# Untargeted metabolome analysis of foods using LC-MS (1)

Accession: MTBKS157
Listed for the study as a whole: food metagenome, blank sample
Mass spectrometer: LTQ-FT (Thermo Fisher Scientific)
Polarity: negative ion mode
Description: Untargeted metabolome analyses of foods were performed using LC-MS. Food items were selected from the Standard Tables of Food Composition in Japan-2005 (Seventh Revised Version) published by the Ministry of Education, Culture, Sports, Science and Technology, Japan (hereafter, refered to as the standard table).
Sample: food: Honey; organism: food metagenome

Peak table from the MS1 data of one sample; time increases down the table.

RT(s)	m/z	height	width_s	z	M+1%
607	1189.850	1.1e4	27	-	-
607	713.186	1.1e4	16	-	-
609	1265.319	1.2e4	16	1	43
609	1224.370	8.1e3	30	-	-
611	1188.346	3.2e4	33	2	100
611	217.118	1.6e4	11	-	-
611	1223.869	1.2e4	25	1	39
611	789.152	9.7e3	14	-	-
611	1400.440	7.9e3	11	1	78
614	925.383	3.1e4	17	1	41
614	939.398	2.8e4	17	1	35
614	749.320	2.0e4	15	1	34
614	1319.416	1.8e4	19	2	114
614	1296.415	1.7e4	19	2	126
614	669.220	1.4e4	17	-	-
614	1247.872	1.3e4	30	-	-
614	655.204	1.0e4	15	1	30
614	668.212	9.7e3	15	-	-
614	831.267	9.6e3	17	-	-
614	817.252	7.8e3	17	-	-
614	1377.937	7.7e3	19	2	127
614	778.310	7.6e3	22	-	-
614	749.296	6.4e3	14	-	-
614	911.368	6.2e3	10	-	-
616	587.271	4.2e4	12	1	20
616	1288.443	2.1e4	15	2	140
616	1215.394	1.9e4	15	2	108
616	1207.419	1.9e4	15	2	85
616	1150.380	1.8e4	19	2	100
616	1231.390	1.4e4	20	2	74
616	1362.458	1.3e4	10	2	98
616	1127.380	1.3e4	12	2	73
616	640.212	1.3e4	15	-	-
616	379.169	9.6e3	17	-	-
616	487.209	9.1e3	12	-	-
616	1289.913	8.0e3	15	2	130
616	1312.408	7.3e3	10	2	98
616	1450.485	7.1e3	12	1	89
619	1157.372	4.9e4	15	2	78
619	1238.395	2.8e4	17	2	99
